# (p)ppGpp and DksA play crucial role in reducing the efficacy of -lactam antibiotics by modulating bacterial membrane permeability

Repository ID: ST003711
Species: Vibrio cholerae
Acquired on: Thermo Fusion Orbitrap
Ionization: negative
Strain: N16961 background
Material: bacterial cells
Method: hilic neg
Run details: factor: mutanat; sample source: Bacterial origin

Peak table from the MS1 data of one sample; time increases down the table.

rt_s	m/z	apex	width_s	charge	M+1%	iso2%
517	249.0344	5.7e3	11	-	-	-
517	123.0086	5.0e3	69	-	-	-
519	247.0371	1.8e4	14	-	-	-
519	191.0197	1.1e4	165	-	-	-
519	132.8677	1.0e4	129	-	-	-
519	174.1014	6.5e3	12	-	-	-
519	329.0403	6.0e3	9	-	-	-
519	209.0811	5.5e3	16	-	-	-
519	112.0402	4.9e3	66	-	-	-
519	380.8895	4.8e3	58	-	-	-
522	534.8395	6.2e3	138	-	-	-
524	130.0872	4.3e4	170	-	-	-
524	450.8963	8.6e3	104	-	-	-
526	236.9186	2.2e4	182	-	-	-
526	96.9599	4.9e3	41	-	-	-
527	568.8187	6.1e3	66	-	-	-
527	606.7752	5.6e3	19	-	-	-
527	173.1182	5.5e3	81	-	-	-
527	283.0289	5.1e3	11	-	-	-
529	498.8444	6.0e3	18	-	-	-
529	524.7716	6.0e3	28	-	-	-
529	144.0664	5.7e3	138	-	-	-
531	392.8545	8.2e3	58	-	-	-
531	514.8761	7.1e3	73	-	-	-
531	264.9136	5.6e3	159	-	-	-
531	596.8218	5.3e3	46	-	-	-
533	194.9466	1.6e4	250	-	-	-
533	141.0555	5.0e3	18	-	-	-
533	370.8150	4.8e3	23	-	-	-
534	108.9018	3.4e4	58	-	-	-
534	144.1109	3.2e4	142	-	-	-
534	114.0559	8.2e3	126	-	-	-
534	135.0310	4.9e3	30	-	-	-
536	171.1026	2.8e4	108	-	-	-
536	312.8435	7.6e3	106	-	-	-
536	100.0038	5.8e3	97	-	-	-
538	98.9667	5.0e4	57	-	-	-
538	157.1233	2.8e4	90	-	-	-
538	93.0092	8.1e3	60	-	-	-
538	131.0348	6.5e3	112	-	-	-
538	87.0449	6.4e3	122	-	-	-
538	213.1861	5.0e3	85	-	-	-
540	269.2488	9.3e3	101	-	-	-
540	632.8167	5.8e3	60	-	-	-
542	89.0242	5.2e4	35	-	-	-
542	400.8675	6.7e3	133	-	-	-
542	508.7973	6.6e3	41	-	-	-
542	426.8518	6.2e3	131	-	-	-
542	452.8939	5.3e3	66	-	-	-
543	412.8829	8.1e3	85	-	-	-
543	412.8178	5.9e3	143	-	-	-
545	382.8865	6.0e3	103	-	-	-
545	272.9135	5.6e3	214	-	-	-
545	606.7758	5.1e3	30	-	-	-
547	135.0309	5.9e3	21	-	-	-
549	89.0242	4.9e4	11	-	-	-
549	116.0715	2.7e4	616	-	-	-
549	312.1722	6.8e3	282	-	-	-
549	336.8936	4.7e3	96	-	-	-
550	230.8403	1.0e4	143	-	-	-
550	588.8085	5.0e3	85	-	-	-
552	157.1233	3.0e4	415	-	-	-
554	556.8866	8.6e3	85	-	-	-
554	388.8384	6.8e3	112	-	-	-
554	158.0821	4.8e3	191	-	-	-
556	225.1861	6.6e3	120	-	-	-
556	280.9085	5.6e3	80	-	-	-
558	294.9605	1.7e4	628	-	-	-
558	318.8644	8.1e3	85	-	-	-
558	232.8374	6.5e3	296	-	-	-
558	654.8637	6.0e3	133	-	-	-
558	338.8933	5.5e3	11	-	-	-
559	312.8488	6.1e3	71	-	-	-
559	564.7901	4.8e3	34	-	-	-
563	256.8821	1.1e4	252	-	-	-
565	143.9784	4.8e3	85	-	-	-
565	222.7910	4.7e3	44	-	-	-
566	334.8958	1.6e4	309	-	-	-
566	137.0355	1.2e4	562	-	-	-
566	328.8174	1.2e4	246	-	-	-
566	417.3225	1.0e4	50	-	-	-
566	486.8156	6.7e3	64	-	-	-
568	135.0310	4.9e3	27	-	-	-
570	89.0242	5.0e4	16	-	-	-
570	352.8619	2.3e4	531	-	-	-
570	153.0304	5.6e3	81	-	-	-
570	452.8937	4.9e3	46	-	-	-
572	310.8513	1.5e4	135	-	-	-
572	129.0192	6.1e3	404	-	-	-
572	141.0920	5.4e3	165	-	-	-
572	238.9168	4.8e3	32	-	-	-
573	254.8848	2.7e4	404	-	-	-
573	510.7949	6.1e3	145	-	-	-
573	183.1026	4.8e3	147	-	-	-
573	224.7904	4.7e3	66	-	-	-
575	330.8798	7.6e3	322	-	-	-
577	325.1845	2.2e4	332	-	-	-
577	106.0409	1.6e4	248	-	-	-
577	280.9274	7.0e3	92	-	-	-
579	125.9000	5.3e3	37	-	-	-
579	164.0208	5.2e3	302	-	-	-
579	140.0352	5.0e3	124	-	-	-
581	133.0141	5.2e4	21	-	-	-
581	212.8741	8.4e3	151	-	-	-
581	220.7929	5.2e3	133	-	-	-
582	134.0471	4.2e4	80	-	-	-
582	142.0201	3.4e4	296	-	-	-
582	490.8315	7.6e3	66	-	-	-
582	123.0086	5.1e3	96	-	-	-
582	136.9910	4.8e3	135	-	-	-
584	187.0098	5.7e3	87	-	-	-
584	566.7043	5.1e3	21	-	-	-
586	606.7759	4.7e3	32	-	-	-
588	368.8932	1.4e4	594	-	-	-
588	530.8500	6.1e3	122	-	-	-
588	248.8688	4.8e3	159	-	-	-
589	89.0242	4.9e4	14	-	-	-
589	101.0242	4.0e4	66	-	-	-
589	474.8834	1.2e4	396	-	-	-
589	242.9855	6.9e3	103	-	-	-
589	84.0089	5.1e3	27	-	-	-
591	134.9444	5.2e3	89	-	-	-
593	83.0249	3.0e4	143	-	-	-
593	279.2332	5.9e3	152	-	-	-
593	506.8886	5.1e3	21	-	-	-
595	392.9378	1.3e4	659	-	-	-
595	169.8746	7.9e3	327	-	-	-
596	584.7924	4.9e3	16	-	-	-
596	572.7772	4.8e3	94	-	-	-
598	311.1689	3.4e4	345	-	-	-
598	202.9604	5.4e3	64	-	-	-
598	125.8998	4.9e3	16	-	-	-
600	170.9021	8.0e3	260	-	-	-
600	306.8353	5.9e3	243	-	-	-
602	297.1532	1.5e4	419	-	-	-
602	378.9045	6.6e3	347	-	-	-
602	312.9268	6.0e3	90	-	-	-
602	339.2002	5.9e3	115	-	-	-
602	221.0667	5.8e3	396	-	-	-
602	227.9829	5.4e3	23	-	-	-
602	135.0309	5.0e3	12	-	-	-
604	426.7942	8.2e3	140	-	-	-
604	648.7909	5.1e3	112	-	-	-
605	330.8147	8.5e3	243	-	-	-
605	108.0211	5.0e3	34	-	-	-
605	111.0086	4.9e3	133	-	-	-
607	466.8702	1.1e4	220	-	-	-
607	428.8491	5.9e3	163	-	-	-
607	151.0512	5.3e3	129	-	-	-
607	608.7722	5.0e3	85	-	-	-
609	98.9667	5.0e4	39	-	-	-
609	550.7958	4.8e3	48	-	-	-
609	372.8127	4.7e3	67	-	-	-
611	89.0242	5.4e4	62	-	-	-
611	154.9472	7.6e3	163	-	-	-
611	94.0296	4.7e3	39	-	-	-
612	133.0141	4.9e4	58	-	-	-
616	514.8186	7.6e3	23	-	-	-
618	127.0011	5.4e4	7	-	-	-
618	450.8386	1.4e4	327	-	-	-
618	548.8159	1.1e4	318	-	-	-
618	236.8613	9.1e3	170	-	-	-
618	227.9830	5.0e3	27	-	-	-
621	354.8594	1.4e4	267	-	-	-
621	125.8997	5.5e3	55	-	-	-
621	135.0307	4.7e3	23	-	-	-
623	352.2132	5.0e3	119	-	-	-
623	458.8000	5.0e3	23	-	-	-
625	241.2174	1.2e4	211	-	-	-
625	416.8414	8.2e3	39	-	-	-
627	127.0011	5.1e4	28	-	-	-
630	550.8137	7.4e3	281	-	-	-
630	404.8124	4.8e3	64	-	-	-
632	452.8365	8.7e3	167	-	-	-
632	646.7935	7.1e3	39	-	-	-
634	158.9700	2.9e4	163	-	-	-
634	322.8015	4.8e3	27	-	-	-
635	510.8601	6.0e3	214	-	-	-
635	382.8865	5.3e3	46	-	-	-
635	522.7795	5.1e3	37	-	-	-
637	326.1109	6.6e3	149	-	-	-
639	180.8399	7.4e3	12	-	-	-
639	177.0920	5.3e3	37	-	-	-
639	135.0310	5.1e3	48	-	-	-
641	254.8907	6.3e3	351	-	-	-
641	173.1182	5.5e3	198	-	-	-
641	272.9698	4.9e3	19	-	-	-
643	84.0089	6.5e3	51	-	-	-
643	490.7741	5.9e3	168	-	-	-
643	136.0515	5.6e3	221	-	-	-
643	82.0296	4.8e3	34	-	-	-
644	270.9161	1.4e4	527	-	-	-
644	428.8569	5.9e3	128	-	-	-
644	396.8578	5.1e3	71	-	-	-
646	98.9667	4.6e4	11	-	-	-
646	524.7717	9.1e3	80	-	-	-
646	344.8487	8.8e3	186	-	-	-
646	272.8381	5.3e3	106	-	-	-
646	588.8086	4.8e3	55	-	-	-
648	101.0242	4.0e4	19	-	-	-
650	452.8183	5.1e3	98	-	-	-
650	125.8999	5.1e3	39	-	-	-
651	370.8907	7.5e3	131	-	-	-
653	108.9018	4.6e4	122	-	-	-
655	134.0471	3.7e4	25	-	-	-
655	432.8728	9.3e3	207	-	-	-
657	127.0011	5.0e4	11	-	-	-
657	112.0402	5.8e3	151	-	-	-
657	410.8263	5.3e3	180	-	-	-
659	101.0242	3.9e4	25	-	-	-
659	220.7929	4.9e3	87	-	-	-
659	624.7462	4.8e3	115	-	-	-
660	380.8895	4.7e3	108	-	-	-
662	115.0399	3.6e4	216	-	-	-
664	127.0011	4.8e4	11	-	-	-
664	338.8854	4.8e3	18	-	-	-
664	486.8156	4.7e3	23	-	-	-
666	298.1565	4.7e3	11	-	-	-
667	444.8232	5.9e3	198	-	-	-
667	124.0514	5.3e3	55	-	-	-
669	98.9667	5.2e4	28	-	-	-
669	378.8856	6.6e3	211	-	-	-
671	161.9445	4.9e3	148	-	-	-
673	201.0255	5.4e4	207	-	-	-
673	506.8887	5.7e3	50	-	-	-
674	326.1879	6.6e3	57	-	-	-
674	468.8678	6.2e3	59	-	-	-
674	670.8377	6.1e3	126	-	-	-
674	510.7945	5.2e3	12	-	-	-
674	404.8123	4.9e3	37	-	-	-
674	99.0450	4.9e3	30	-	-	-
678	89.0242	5.5e4	27	-	-	-
680	136.9225	5.5e3	276	-	-	-
680	108.0204	5.3e3	117	-	-	-
680	215.0329	5.2e3	20	-	-	-
680	458.7998	5.1e3	97	-	-	-
682	127.0011	4.8e4	41	-	-	-
682	129.0556	3.5e4	273	-	-	-
682	140.0351	5.1e3	59	-	-	-
682	508.7987	4.8e3	12	-	-	-
683	387.2755	6.8e3	287	-	-	-
683	119.0249	6.2e3	256	-	-	-
683	96.9599	5.8e3	161	-	-	-
685	123.9019	1.1e4	487	-	-	-
685	436.8705	5.1e3	96	-	-	-
685	151.0511	4.7e3	60	-	-	-
687	134.0471	3.8e4	37	-	-	-
687	115.0399	3.3e4	30	-	-	-
687	158.9700	3.2e4	154	-	-	-
689	428.7918	8.2e3	196	-	-	-
689	588.7513	6.1e3	36	-	-	-
689	392.7971	6.0e3	234	-	-	-
690	352.9971	5.4e3	13	-	-	-
692	376.9063	2.5e4	404	-	-	-
692	542.7430	5.5e3	143	-	-	-
696	508.7997	4.9e3	27	-	-	-
698	228.8481	8.3e3	112	-	-	-
699	476.8627	5.3e3	48	-	-	-
701	522.7794	4.9e3	39	-	-	-
703	282.2521	6.3e3	62	-	-	-
705	115.0399	3.4e4	14	-	-	-
706	362.9379	6.1e3	39	-	-	-
706	492.8555	4.9e3	89	-	-	-
708	346.8461	7.4e3	69	-	-	-
708	272.9134	4.9e3	39	-	-	-
710	490.9148	9.7e3	322	-	-	-
710	90.9356	5.7e3	338	-	-	-
712	180.8400	8.6e3	106	-	-	-
712	338.8935	4.9e3	133	-	-	-
712	177.0920	4.8e3	92	-	-	-
714	280.8876	6.6e3	349	-	-	-
717	157.0869	3.2e4	322	1	10	-
717	574.8587	5.4e3	34	-	-	-
717	213.1860	4.9e3	44	-	-	-
717	484.8420	4.7e3	62	-	-	-
719	143.0712	3.3e4	314	-	-	-
721	127.0011	4.5e4	19	-	-	-
721	540.7456	5.5e3	113	-	-	-
721	119.9468	5.1e3	44	-	-	-
722	135.0309	5.5e3	16	-	-	-
722	272.8380	5.2e3	101	-	-	-
724	115.0399	3.8e4	44	-	-	-
724	194.9556	5.1e3	92	-	-	-
728	294.9032	4.8e4	691	-	-	-
728	91.0300	1.4e4	375	-	-	-
729	108.9018	4.9e4	71	-	-	-
731	572.8606	1.1e4	247	-	-	-
733	378.8646	5.0e3	50	-	-	-
735	127.0011	3.9e4	7	-	-	-
735	157.0514	5.5e3	83	-	-	-
736	130.0508	7.6e3	76	-	-	-
736	426.8008	4.9e3	19	-	-	-
738	134.0471	3.9e4	134	-	-	-
740	83.0249	3.1e4	163	-	-	-
742	85.0293	5.4e3	338	-	-	-
742	406.9495	5.3e3	58	-	-	-
744	404.8124	6.9e3	64	-	-	-
744	410.7687	5.4e3	11	-	-	-
745	630.8196	4.9e3	143	-	-	-
747	442.8258	6.4e3	63	-	-	-
749	432.8155	7.3e3	90	-	-	-
749	372.8127	5.8e3	106	-	-	-
751	127.0011	4.4e4	18	-	-	-
752	101.0242	4.3e4	90	-	-	-
752	133.0141	2.9e4	213	-	-	-
752	102.9566	5.2e3	129	-	-	-
752	336.9713	5.1e3	57	-	-	-
754	107.0249	7.0e3	134	-	-	-
754	151.0512	5.4e3	139	-	-	-
754	606.7775	5.0e3	41	-	-	-
756	376.9637	5.7e3	58	-	-	-
758	110.8988	5.4e4	130	-	-	-
758	135.0311	7.3e3	32	-	-	-
758	130.9571	6.5e3	140	-	-	-
758	202.9604	5.1e3	134	-	-	-
758	404.7472	5.1e3	30	-	-	-
759	540.7456	5.1e3	51	-	-	-
761	241.1811	6.6e3	127	-	-	-
765	125.8997	5.5e3	76	-	-	-
767	155.0712	5.9e3	309	-	-	-
768	494.9572	6.6e3	37	-	-	-
768	141.0920	6.1e3	69	-	-	-
770	375.2486	4.9e3	86	-	-	-
770	94.0296	4.9e3	35	-	-	-
777	127.0011	4.4e4	25	-	-	-
777	227.9829	4.7e3	161	-	-	-
784	648.7910	5.5e3	102	-	-	-
784	352.9971	4.9e3	122	-	-	-
787	124.0515	5.0e3	37	-	-	-
791	127.0011	4.3e4	24	-	-	-
791	238.9109	4.8e3	10	-	-	-
792	135.0310	4.8e3	15	-	-	-
794	236.9713	4.7e3	28	-	-	-
796	144.0746	4.8e3	49	-	-	-
798	83.0249	3.2e4	117	-	-	-
798	213.1860	5.3e3	46	-	-	-
798	574.8585	5.0e3	9	-	-	-
798	111.0086	5.0e3	48	-	-	-
800	336.9713	5.4e3	32	-	-	-
800	184.9943	5.1e3	66	-	-	-
803	112.0232	7.5e3	375	-	-	-
803	352.2131	5.3e3	170	-	-	-
807	115.0399	4.0e4	65	-	-	-
807	129.0556	3.3e4	86	-	-	-
807	270.2158	4.7e3	58	-	-	-
810	296.9013	1.3e4	664	-	-	-
810	624.7465	5.3e3	74	-	-	-
812	392.8803	2.7e4	643	-	-	-
812	95.0249	1.0e4	330	-	-	-
812	540.7456	5.4e3	117	-	-	-
812	290.9358	5.3e3	164	-	-	-
814	157.0869	3.1e4	51	-	-	-
814	152.0464	5.2e3	32	-	-	-
816	74.0246	1.0e4	726	-	-	-
817	272.9134	5.1e3	58	-	-	-
817	99.0449	4.8e3	41	-	-	-
821	123.0086	5.5e3	326	-	-	-
821	648.7909	5.2e3	83	-	-	-
824	490.8574	1.2e4	530	-	-	-
824	524.7715	6.1e3	53	-	-	-
826	396.9797	7.1e3	134	-	-	-
832	127.0011	4.0e4	51	-	-	-
832	117.0555	9.7e3	467	-	-	-
833	151.0610	9.5e3	512	-	-	-
833	136.0515	6.8e3	141	-	-	-
833	185.1547	6.4e3	76	-	-	-
835	272.8381	6.1e3	110	-	-	-
835	458.7998	5.6e3	93	-	-	-
835	375.2485	5.0e3	39	-	-	-
835	588.7512	4.9e3	52	-	-	-
837	306.8353	5.2e3	55	-	-	-
840	408.7710	7.0e3	45	-	-	-
840	96.0089	7.0e3	133	-	-	-
842	129.0556	3.3e4	28	-	-	-
842	171.1026	3.2e4	352	-	-	-
842	312.8488	4.9e3	61	-	-	-
842	125.8998	4.7e3	61	-	-	-
844	180.8399	7.1e3	23	-	-	-
844	159.9922	5.7e3	528	-	-	-
844	460.7973	5.5e3	59	-	-	-
844	434.8648	5.2e3	25	-	-	-
844	492.8554	5.0e3	53	-	-	-
846	215.0328	5.5e3	228	-	-	-
846	426.8006	5.2e3	35	-	-	-
849	187.0098	1.1e4	332	-	-	-
849	272.9134	4.9e3	51	-	-	-
855	161.0454	1.1e4	227	-	-	-
855	382.8864	4.8e3	133	-	-	-
856	98.9667	5.1e4	88	-	-	-
858	236.9713	5.9e3	51	-	-	-
858	158.0821	4.9e3	161	-	-	-
860	530.8502	5.3e3	111	-	-	-
862	134.0471	3.8e4	11	-	-	-
862	484.8420	5.2e3	144	-	-	-
862	662.7674	5.1e3	19	-	-	-
863	115.0763	2.9e4	73	-	-	-
863	144.0664	5.1e3	37	-	-	-
867	173.1182	6.0e3	147	-	-	-
867	270.2158	5.0e3	42	-	-	-
869	113.0242	1.0e4	206	-	-	-
